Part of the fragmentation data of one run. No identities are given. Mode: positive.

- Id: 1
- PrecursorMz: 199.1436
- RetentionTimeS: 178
m/z | abundance
57.9362 | 0.15
87.0535 | 0.08
98.9600 | 0.09
98.9708 | 0.60
115.0551 | 0.07
116.9464 | 0.13
127.9555 | 0.04
138.9644 | 0.18
157.0890 | 0.12
157.0937 | 0.14
157.9746 | 0.98
158.0111 | 0.27
180.9743 | 0.12
181.0165 | 0.06
199.1444 | 1.00
//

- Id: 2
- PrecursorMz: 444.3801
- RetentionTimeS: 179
m/z | abundance
59.0634 | 0.40
89.0590 | 0.01
100.1088 | 0.01
102.1246 | 0.02
133.0857 | 0.03
175.9220 | 0.04
324.2268 | 0.07
381.3725 | 0.01
384.0052 | 0.02
399.2388 | 0.02
399.2626 | 0.03
408.3847 | 0.02
409.3707 | 0.01
427.2404 | 0.07
427.3010 | 0.12
427.3739 | 0.04
444.3801 | 1.00
//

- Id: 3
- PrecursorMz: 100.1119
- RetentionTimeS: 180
m/z | abundance
53.0426 | 0.05
55.0577 | 1.00
83.0877 | 0.74
100.1142 | 0.66
//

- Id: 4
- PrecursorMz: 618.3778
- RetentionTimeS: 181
m/z | abundance
88.0780 | 0.45
88.1135 | 0.50
119.0861 | 0.33
133.0663 | 0.12
161.1357 | 0.07
235.1533 | 0.04
243.0965 | 0.05
253.1591 | 0.02
263.1270 | 0.14
397.2008 | 0.22
411.1738 | 0.04
411.2010 | 0.03
435.1624 | 0.04
531.2742 | 1.00
531.3234 | 0.04
559.1733 | 0.07
573.3062 | 0.03
573.3261 | 0.04
//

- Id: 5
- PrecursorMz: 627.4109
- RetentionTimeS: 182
m/z | abundance
203.1405 | 0.03
219.1749 | 1.00
434.3751 | 0.07
505.1583 | 0.03
610.3796 | 0.06
610.4127 | 0.03
//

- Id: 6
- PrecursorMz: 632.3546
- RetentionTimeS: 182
m/z | abundance
83.0879 | 0.05
88.1148 | 0.08
100.1144 | 0.31
101.1082 | 0.03
101.1173 | 0.16
102.1302 | 0.10
119.0855 | 0.22
120.0855 | 0.11
121.0942 | 0.03
264.1294 | 0.02
397.2034 | 0.12
398.2014 | 0.04
399.2061 | 0.12
435.1680 | 0.33
531.2697 | 0.09
532.2839 | 0.65
533.2780 | 1.00
545.2715 | 0.05
545.3019 | 0.07
//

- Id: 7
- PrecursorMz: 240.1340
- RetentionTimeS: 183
m/z | abundance
84.0792 | 0.05
85.0420 | 0.38
127.0856 | 0.65
181.1017 | 0.14
240.1367 | 1.00
//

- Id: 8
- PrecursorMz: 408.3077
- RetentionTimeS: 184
m/z | abundance
71.0851 | 0.16
81.0189 | 0.06
88.1139 | 0.05
100.1069 | 0.14
149.0228 | 1.00
159.0786 | 0.03
167.0324 | 0.23
220.1654 | 0.14
250.1762 | 0.56
265.1283 | 0.08
266.1750 | 0.16
309.1874 | 0.08
325.1539 | 0.13
325.1743 | 0.04
367.2715 | 0.14
391.2719 | 0.51
391.2888 | 0.56
406.2814 | 0.19
408.3022 | 0.51
//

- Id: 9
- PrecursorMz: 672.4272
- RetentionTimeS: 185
m/z | abundance
83.0843 | 0.01
100.1121 | 0.07
119.0830 | 0.04
133.1033 | 0.03
161.1340 | 0.11
235.1514 | 0.02
263.1274 | 0.04
305.1714 | 0.02
397.1985 | 0.03
411.1820 | 0.04
439.2488 | 0.01
519.0106 | 0.03
547.0153 | 0.05
559.0575 | 0.02
573.3176 | 0.31
577.0756 | 0.01
589.0874 | 0.01
589.1165 | 0.01
612.3955 | 0.04
612.5003 | 0.03
672.4270 | 1.00
//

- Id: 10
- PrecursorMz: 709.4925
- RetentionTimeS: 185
m/z | abundance
100.1154 | 0.14
184.0712 | 0.49
184.0778 | 0.13
185.0745 | 0.10
323.2276 | 0.09
365.3158 | 0.09
608.4760 | 0.59
608.5148 | 0.53
649.2158 | 0.25
649.4251 | 0.37
649.4513 | 0.12
673.5255 | 1.00
//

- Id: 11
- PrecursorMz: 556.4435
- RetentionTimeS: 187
m/z | abundance
89.0592 | 0.04
133.0830 | 0.13
159.0844 | 0.04
177.1193 | 0.05
211.0463 | 0.10
281.0504 | 0.08
356.0698 | 0.15
371.1024 | 0.17
371.2191 | 0.20
371.2384 | 0.11
373.1051 | 0.16
384.2791 | 0.05
471.2409 | 0.13
471.2685 | 0.05
493.2613 | 0.10
496.1844 | 0.31
496.2073 | 0.08
497.2661 | 0.05
498.2792 | 0.39
539.2514 | 0.36
539.4364 | 0.11
556.4438 | 1.00
//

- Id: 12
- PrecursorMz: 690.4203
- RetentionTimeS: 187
m/z | abundance
184.0720 | 0.12
185.0954 | 0.26
225.0857 | 0.04
227.1066 | 0.06
231.1044 | 0.04
253.0816 | 0.03
267.2684 | 0.07
279.1068 | 0.03
307.0981 | 0.06
309.1194 | 0.02
325.1094 | 0.06
345.2104 | 0.06
353.1091 | 0.04
371.1134 | 0.09
389.1247 | 0.02
629.4698 | 0.05
630.4828 | 0.41
652.3990 | 0.02
655.3810 | 0.51
672.3975 | 0.04
673.4171 | 0.03
690.4182 | 1.00
//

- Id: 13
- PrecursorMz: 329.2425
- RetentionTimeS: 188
m/z | abundance
98.9860 | 0.14
100.9897 | 0.01
174.9913 | 0.05
176.9903 | 0.02
251.0046 | 0.02
252.9965 | 0.06
253.0127 | 0.01
270.1496 | 0.02
312.1833 | 0.01
329.2424 | 1.00
//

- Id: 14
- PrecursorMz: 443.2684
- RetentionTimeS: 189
m/z | abundance
309.2088 | 0.50
323.2265 | 1.00
383.2420 | 0.14
383.2548 | 0.04
383.2773 | 0.08
443.2668 | 0.51
//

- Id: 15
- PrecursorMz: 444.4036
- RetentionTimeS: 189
m/z | abundance
100.1128 | 0.23
309.2072 | 0.07
309.2205 | 0.05
310.2135 | 0.37
323.2251 | 0.33
324.2289 | 1.00
383.2386 | 0.04
383.2643 | 0.05
384.2476 | 0.27
444.3977 | 0.09
//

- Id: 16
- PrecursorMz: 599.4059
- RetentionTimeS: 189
m/z | abundance
219.1748 | 0.89
220.1774 | 0.99
221.1811 | 0.35
526.3116 | 0.04
582.3785 | 0.15
599.4026 | 1.00
//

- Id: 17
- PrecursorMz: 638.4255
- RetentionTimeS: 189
m/z | abundance
59.0639 | 0.16
337.0151 | 0.01
363.1712 | 0.01
419.2330 | 0.01
475.2965 | 0.01
582.2365 | 0.03
593.3536 | 0.06
621.3102 | 0.10
638.4235 | 1.00
//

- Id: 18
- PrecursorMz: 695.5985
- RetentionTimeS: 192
m/z | abundance
350.3076 | 0.05
351.3093 | 1.00
580.5345 | 0.07
635.4626 | 0.02
695.5968 | 0.29
//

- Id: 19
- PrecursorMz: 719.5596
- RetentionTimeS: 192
m/z | abundance
140.0689 | 0.05
184.0727 | 0.18
375.2268 | 0.02
413.2625 | 0.33
413.2876 | 0.05
659.2926 | 0.12
675.4919 | 0.15
702.3792 | 0.06
719.5546 | 1.00
//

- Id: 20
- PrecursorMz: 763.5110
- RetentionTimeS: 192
m/z | abundance
184.0719 | 0.03
309.2093 | 0.12
309.2233 | 0.11
383.2525 | 0.10
401.2567 | 0.09
419.2207 | 0.16
616.1535 | 0.05
635.5073 | 0.03
653.4799 | 0.08
653.4989 | 0.08
678.4303 | 0.11
690.4661 | 0.16
703.3351 | 0.08
703.4549 | 0.08
705.4761 | 0.19
727.5237 | 0.14
727.5593 | 0.13
763.5119 | 1.00
//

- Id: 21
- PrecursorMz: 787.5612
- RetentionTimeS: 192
m/z | abundance
309.2051 | 0.17
309.2209 | 0.06
383.2539 | 0.03
401.2435 | 0.03
401.2774 | 0.04
443.2609 | 1.00
443.3500 | 0.07
503.1935 | 0.05
635.4985 | 0.10
667.5229 | 0.05
667.5339 | 0.04
727.4655 | 0.10
727.4971 | 0.02
727.5369 | 0.21
727.5702 | 0.04
787.5668 | 0.85
//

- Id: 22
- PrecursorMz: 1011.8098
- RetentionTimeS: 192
m/z | abundance
323.2287 | 0.04
635.4786 | 0.04
653.4822 | 0.04
667.5195 | 1.00
727.4705 | 0.07
727.5381 | 0.10
951.6846 | 0.09
951.7485 | 0.04
951.7905 | 0.03
1011.8075 | 0.95
//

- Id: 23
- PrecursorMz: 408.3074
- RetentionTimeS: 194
m/z | abundance
81.0206 | 0.09
94.0285 | 0.04
149.0236 | 1.00
150.0875 | 0.05
167.0350 | 0.15
178.1190 | 0.08
195.1264 | 0.05
206.1504 | 0.07
220.1659 | 0.08
221.1760 | 0.46
222.1809 | 0.04
248.1644 | 0.06
249.1711 | 0.04
250.1780 | 0.54
251.0464 | 0.04
261.1472 | 0.04
266.1755 | 0.17
279.1621 | 0.05
294.1615 | 0.04
362.2991 | 0.13
391.2856 | 0.62
408.3068 | 0.50
//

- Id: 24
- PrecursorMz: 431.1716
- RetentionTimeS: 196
m/z | abundance
100.1113 | 0.01
107.9705 | 0.01
129.0095 | 0.06
149.0336 | 0.03
151.0546 | 0.01
161.0341 | 0.21
163.1474 | 0.01
179.0404 | 0.04
179.0543 | 0.01
193.1541 | 0.02
215.1389 | 0.01
225.0111 | 0.06
227.1619 | 0.01
228.1929 | 0.03
244.1844 | 0.02
264.9840 | 0.02
319.0485 | 0.03
335.1714 | 0.03
348.9866 | 0.02
375.1169 | 0.06
386.9949 | 0.02
431.1764 | 1.00
//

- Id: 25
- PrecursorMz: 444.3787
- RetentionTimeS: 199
m/z | abundance
59.0622 | 0.49
74.0951 | 0.14
100.1138 | 0.44
118.1194 | 0.04
121.0686 | 0.09
175.9126 | 0.05
199.0755 | 0.06
279.9629 | 0.17
310.2054 | 0.14
310.2235 | 0.07
315.1813 | 0.45
323.2243 | 0.27
324.2326 | 1.00
361.2231 | 0.08
363.3656 | 0.24
385.2025 | 0.14
399.2368 | 0.65
399.2734 | 0.14
409.3744 | 0.50
427.2852 | 0.21
427.3051 | 0.46
444.3846 | 1.00
//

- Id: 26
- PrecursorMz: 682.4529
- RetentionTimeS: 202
m/z | abundance
59.0633 | 0.06
353.1873 | 0.08
525.2145 | 0.04
581.2778 | 0.21
637.3412 | 1.00
665.3504 | 0.05
682.4493 | 0.51
//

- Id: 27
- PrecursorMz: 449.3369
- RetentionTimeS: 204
m/z | abundance
59.0628 | 0.66
238.9468 | 0.01
414.3418 | 0.12
449.3335 | 1.00
//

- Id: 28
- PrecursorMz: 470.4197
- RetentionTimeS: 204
m/z | abundance
83.0863 | 0.13
100.1122 | 1.00
407.3870 | 0.06
410.3508 | 0.03
417.3619 | 0.27
435.3769 | 0.29
435.3997 | 0.04
453.2184 | 0.06
453.3956 | 0.46
470.4266 | 0.60
//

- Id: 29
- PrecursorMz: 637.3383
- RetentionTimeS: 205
m/z | abundance
353.1922 | 0.07
469.1137 | 0.08
525.1608 | 0.04
581.2386 | 0.29
581.2512 | 0.07
581.2775 | 0.07
601.4239 | 0.02
637.3411 | 1.00
//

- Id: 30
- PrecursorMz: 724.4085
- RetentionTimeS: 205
m/z | abundance
88.0737 | 0.06
88.0813 | 0.02
88.1144 | 0.08
637.3296 | 0.18
724.4135 | 1.00
//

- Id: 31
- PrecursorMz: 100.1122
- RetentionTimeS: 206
m/z | abundance
53.0422 | 0.04
55.0579 | 1.00
83.0876 | 0.76
100.1145 | 0.65
//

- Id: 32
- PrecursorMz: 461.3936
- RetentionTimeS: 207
m/z | abundance
59.0677 | 0.31
426.2968 | 0.11
426.3216 | 1.00
//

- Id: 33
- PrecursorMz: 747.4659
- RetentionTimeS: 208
m/z | abundance
163.1138 | 0.03
177.0897 | 0.05
276.1000 | 0.11
382.1451 | 0.07
400.1495 | 0.06
413.2584 | 0.03
438.1965 | 0.08
438.2128 | 0.05
456.2092 | 0.07
488.1732 | 0.06
506.1932 | 0.35
544.2373 | 0.04
562.2570 | 0.61
600.2933 | 0.03
600.3175 | 0.04
618.3151 | 1.00
674.3745 | 0.31
687.3012 | 0.03
687.3414 | 0.04
730.3864 | 0.03
730.4345 | 0.18
747.4765 | 0.71
//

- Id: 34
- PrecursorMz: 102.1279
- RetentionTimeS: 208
m/z | abundance
58.0690 | 0.07
60.0479 | 0.68
60.0844 | 0.15
74.0988 | 0.03
102.1298 | 1.00
//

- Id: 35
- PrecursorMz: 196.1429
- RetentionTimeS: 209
m/z | abundance
69.9622 | 0.19
71.9413 | 0.28
112.0441 | 0.03
113.9522 | 1.00
154.0905 | 0.07
154.1045 | 0.07
154.9749 | 0.87
//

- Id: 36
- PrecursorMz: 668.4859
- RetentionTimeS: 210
m/z | abundance
88.1114 | 0.02
100.1134 | 0.10
119.0852 | 0.09
133.0623 | 0.02
435.2477 | 0.13
569.3248 | 0.39
569.3780 | 0.18
608.4170 | 0.03
651.3395 | 0.05
651.3647 | 0.03
651.3917 | 0.01
651.5106 | 0.01
668.4835 | 1.00
//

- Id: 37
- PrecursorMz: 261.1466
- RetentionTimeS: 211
m/z | abundance
54.9874 | 0.05
96.9933 | 0.03
98.9758 | 1.00
99.0094 | 0.04
99.9784 | 0.27
100.0179 | 0.03
140.0032 | 0.32
140.0339 | 0.04
141.0030 | 0.21
158.9958 | 0.20
159.0358 | 0.25
160.0002 | 0.15
160.0383 | 0.18
178.0612 | 0.04
200.0237 | 0.04
200.0627 | 0.06
201.0581 | 0.22
201.0686 | 0.06
219.9125 | 0.03
220.0675 | 0.12
220.1010 | 0.07
244.1282 | 0.04
//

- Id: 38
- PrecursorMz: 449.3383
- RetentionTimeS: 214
m/z | abundance
59.0632 | 0.48
449.3366 | 1.00
//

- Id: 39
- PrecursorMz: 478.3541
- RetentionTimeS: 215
m/z | abundance
88.0773 | 0.30
88.1125 | 1.00
391.2905 | 0.08
450.1863 | 0.03
460.1684 | 0.15
478.3587 | 0.69
//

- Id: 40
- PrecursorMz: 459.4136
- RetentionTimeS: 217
m/z | abundance
59.0639 | 0.31
88.1115 | 0.05
88.1188 | 0.16
339.2509 | 0.11
459.4195 | 1.00
//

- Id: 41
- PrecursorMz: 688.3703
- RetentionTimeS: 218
m/z | abundance
105.0716 | 0.17
185.0993 | 0.05
253.1119 | 0.03
253.1270 | 0.02
285.1683 | 0.06
391.1771 | 0.05
391.2840 | 0.14
431.2295 | 0.31
483.1714 | 0.04
483.3560 | 0.03
503.3058 | 0.08
511.2302 | 0.03
511.2557 | 0.08
549.2744 | 0.16
551.2833 | 0.42
551.3072 | 0.04
589.3312 | 0.06
625.4228 | 0.03
628.3364 | 0.05
671.3266 | 0.27
671.3430 | 0.31
688.3625 | 1.00
//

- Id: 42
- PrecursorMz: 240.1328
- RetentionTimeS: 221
m/z | abundance
85.0421 | 0.51
85.0529 | 0.16
127.0859 | 1.00
157.1393 | 0.32
//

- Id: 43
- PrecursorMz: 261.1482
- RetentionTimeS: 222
m/z | abundance
98.9777 | 1.00
99.9789 | 0.32
140.0038 | 0.21
141.0051 | 0.17
141.0135 | 0.13
158.9945 | 0.18
159.0296 | 0.47
159.9980 | 0.09
160.0346 | 0.04
201.0370 | 0.05
220.0570 | 0.40
220.0873 | 0.16
//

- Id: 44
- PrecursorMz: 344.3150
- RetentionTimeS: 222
m/z | abundance
88.1124 | 0.02
89.0623 | 0.02
98.9877 | 0.13
152.0636 | 0.10
153.0693 | 0.03
174.9933 | 0.10
215.0225 | 0.03
229.1072 | 0.03
233.0399 | 0.03
239.2405 | 0.05
251.0037 | 0.14
251.0499 | 0.07
309.2783 | 0.27
327.0108 | 0.33
327.0788 | 1.00
327.1075 | 0.02
327.1966 | 0.02
327.2948 | 0.12
//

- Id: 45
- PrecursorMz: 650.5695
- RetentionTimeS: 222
m/z | abundance
100.1110 | 0.31
279.2209 | 0.04
279.2397 | 0.19
378.3359 | 0.04
633.3050 | 1.00
633.3319 | 0.48
633.4984 | 0.06
//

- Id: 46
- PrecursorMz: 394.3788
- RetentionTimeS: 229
m/z | abundance
59.0634 | 0.66
100.1129 | 0.17
133.0867 | 0.06
149.0213 | 0.27
150.0226 | 0.28
151.0313 | 0.28
165.0686 | 0.05
195.1236 | 0.15
198.1637 | 0.04
252.1283 | 0.13
292.1898 | 0.07
294.1823 | 0.05
295.0775 | 0.15
309.2227 | 0.07
311.1392 | 0.07
311.1746 | 0.05
311.2102 | 0.16
377.2426 | 0.08
377.2769 | 0.06
377.3249 | 0.19
377.3482 | 0.06
394.3763 | 1.00
//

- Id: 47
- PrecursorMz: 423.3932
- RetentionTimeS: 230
m/z | abundance
84.0842 | 0.17
88.0774 | 0.62
88.1139 | 1.00
100.1135 | 0.36
139.0769 | 0.21
149.0225 | 0.11
154.1039 | 0.17
154.9337 | 0.17
214.9910 | 0.33
258.9850 | 0.15
268.1733 | 0.30
280.1142 | 0.68
310.1802 | 0.24
324.1664 | 0.16
324.3367 | 0.79
336.2019 | 0.75
340.1353 | 0.08
340.2025 | 0.84
363.0968 | 0.09
365.2380 | 0.69
406.2557 | 0.09
423.3916 | 0.44
//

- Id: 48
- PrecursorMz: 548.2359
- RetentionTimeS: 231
m/z | abundance
117.0369 | 0.08
159.0759 | 0.07
159.0864 | 0.07
175.0576 | 0.09
175.0748 | 0.04
175.0909 | 0.04
191.0551 | 0.03
217.1259 | 1.00
266.9966 | 0.08
267.0065 | 0.03
291.1425 | 0.44
355.0746 | 0.16
531.1976 | 0.05
531.2220 | 0.14
531.2668 | 0.02
531.2855 | 0.11
548.2415 | 0.53
//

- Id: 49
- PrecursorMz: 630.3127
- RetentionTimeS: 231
m/z | abundance
100.1137 | 0.10
223.0630 | 0.25
266.9988 | 0.14
267.9996 | 0.09
268.9969 | 0.17
281.0484 | 0.20
283.0513 | 0.16
341.0163 | 0.13
343.0202 | 0.14
355.0670 | 0.47
356.0722 | 0.35
357.0662 | 0.80
371.1024 | 0.59
372.1029 | 0.27
373.0993 | 1.00
431.0896 | 0.18
445.1278 | 0.14
447.1212 | 0.27
531.2695 | 0.11
595.1405 | 0.11
613.1716 | 0.11
630.3127 | 0.12
//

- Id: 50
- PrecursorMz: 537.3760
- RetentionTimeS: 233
m/z | abundance
69.0350 | 0.05
71.0862 | 0.06
100.1148 | 0.05
129.0551 | 0.12
147.0584 | 0.09
147.0653 | 0.09
223.1100 | 0.08
239.2398 | 0.06
282.0553 | 0.23
341.0253 | 0.05
385.2981 | 0.92
394.2038 | 0.11
403.3016 | 1.00
416.0537 | 0.06
430.0838 | 0.06
442.1387 | 0.25
461.2031 | 0.06
478.1868 | 0.09
496.2060 | 0.09
504.1010 | 0.12
520.1393 | 0.09
537.3777 | 0.11
//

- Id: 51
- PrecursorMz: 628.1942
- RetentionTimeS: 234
m/z | abundance
149.0448 | 0.02
207.0331 | 0.07
223.0636 | 0.25
250.9654 | 0.02
266.9995 | 0.24
281.0510 | 0.18
297.0818 | 0.09
341.0157 | 0.17
355.0715 | 0.94
371.1027 | 1.00
389.1195 | 0.03
429.0909 | 0.15
445.1238 | 0.26
593.1533 | 0.08
593.1838 | 0.02
611.1600 | 0.03
628.1959 | 0.68
//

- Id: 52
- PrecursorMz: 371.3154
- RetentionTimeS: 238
m/z | abundance
59.0636 | 0.84
83.0527 | 0.10
83.0864 | 0.04
88.1124 | 0.03
100.1156 | 0.14
101.0625 | 0.09
102.1307 | 0.09
111.0477 | 0.33
129.0547 | 0.30
147.0634 | 0.15
173.1286 | 0.07
208.9956 | 0.08
240.1634 | 0.02
241.1842 | 0.15
242.1349 | 0.04
259.1860 | 0.09
270.1329 | 0.07
311.1162 | 0.05
311.2843 | 0.07
326.2861 | 0.05
371.3114 | 1.00
//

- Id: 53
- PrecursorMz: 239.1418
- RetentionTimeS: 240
m/z | abundance
77.0407 | 0.07
84.0869 | 0.09
85.0875 | 0.02
105.0377 | 0.13
109.0364 | 0.02
110.0220 | 0.06
127.0864 | 0.08
154.0880 | 0.07
155.0445 | 0.27
163.0743 | 0.44
169.0948 | 0.12
170.0778 | 0.21
197.0923 | 0.41
239.1396 | 1.00
//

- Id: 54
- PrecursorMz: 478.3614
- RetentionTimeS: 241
m/z | abundance
70.0686 | 0.03
88.0772 | 0.47
88.1133 | 1.00
391.2834 | 0.06
//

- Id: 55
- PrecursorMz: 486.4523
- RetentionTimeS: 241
m/z | abundance
83.0875 | 0.29
88.1130 | 0.83
100.1136 | 0.53
451.4017 | 0.11
486.4527 | 1.00
//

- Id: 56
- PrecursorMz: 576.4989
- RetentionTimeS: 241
m/z | abundance
119.0847 | 0.05
123.1203 | 0.04
133.1020 | 0.04
147.1168 | 0.03
149.1326 | 0.06
186.1594 | 0.05
209.1651 | 0.03
223.1711 | 0.03
233.1962 | 0.03
243.2072 | 0.03
245.2261 | 0.03
279.2319 | 0.58
319.2648 | 0.04
397.2165 | 0.03
411.3214 | 0.04
417.3618 | 0.03
439.4481 | 0.03
447.3446 | 0.03
523.4696 | 0.05
531.2772 | 0.06
541.4612 | 0.16
559.4738 | 1.00
//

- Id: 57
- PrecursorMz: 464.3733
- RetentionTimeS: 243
m/z | abundance
74.0988 | 1.00
100.1109 | 0.04
147.0696 | 0.08
223.0686 | 0.09
343.0117 | 0.39
355.0602 | 0.41
381.2099 | 0.12
//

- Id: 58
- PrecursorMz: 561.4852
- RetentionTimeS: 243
m/z | abundance
171.1476 | 0.10
315.2216 | 0.06
413.2665 | 0.02
561.4830 | 1.00
//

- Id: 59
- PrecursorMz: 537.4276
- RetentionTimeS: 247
m/z | abundance
59.0641 | 0.23
100.1150 | 0.03
128.9508 | 0.05
335.1761 | 0.03
461.1943 | 0.03
537.4312 | 1.00
//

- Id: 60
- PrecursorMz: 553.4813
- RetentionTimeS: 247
m/z | abundance
100.1100 | 0.05
237.2246 | 0.17
281.2418 | 0.06
331.3370 | 0.09
377.3367 | 0.10
386.2734 | 0.07
393.3695 | 0.03
433.2571 | 0.28
489.4551 | 0.04
489.4753 | 1.00
507.4802 | 0.15
517.4578 | 0.97
535.4762 | 0.88
553.4892 | 0.48
//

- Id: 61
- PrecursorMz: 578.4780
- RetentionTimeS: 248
m/z | abundance
100.1134 | 0.09
151.0777 | 0.04
153.0558 | 0.03
279.1936 | 0.07
280.2320 | 0.04
291.1108 | 0.04
293.2070 | 0.04
307.2207 | 0.07
307.2570 | 0.03
321.2397 | 0.04
348.1791 | 0.04
391.3068 | 0.03
419.3564 | 0.28
459.3015 | 0.03
460.3051 | 0.07
461.3680 | 0.13
479.1964 | 0.05
479.3714 | 0.99
525.4710 | 0.09
543.4741 | 0.23
561.4858 | 1.00
578.4786 | 0.97
//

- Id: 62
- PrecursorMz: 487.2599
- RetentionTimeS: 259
m/z | abundance
97.0762 | 0.03
211.0661 | 0.06
236.9728 | 0.08
259.9456 | 0.03
278.9344 | 0.14
298.9633 | 0.11
320.9150 | 0.31
322.9136 | 0.04
323.1812 | 0.15
339.0378 | 0.12
339.0560 | 0.04
353.1911 | 0.55
353.2120 | 0.08
364.8727 | 0.37
383.0311 | 0.04
400.2697 | 0.13
426.9906 | 0.04
487.2662 | 1.00
//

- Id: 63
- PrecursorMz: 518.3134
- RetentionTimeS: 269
m/z | abundance
100.1138 | 0.15
102.0913 | 0.02
180.9792 | 0.24
360.3231 | 0.79
417.1543 | 0.07
417.1637 | 0.08
458.2975 | 0.18
474.2247 | 0.04
518.3129 | 1.00
//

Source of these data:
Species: Homo sapiens
Sample: treatment: peak exercise; material: plasma; method: reversed-phase LC-MS, positive mode, QTOF; clinical group: scleroderma with PAH
Project: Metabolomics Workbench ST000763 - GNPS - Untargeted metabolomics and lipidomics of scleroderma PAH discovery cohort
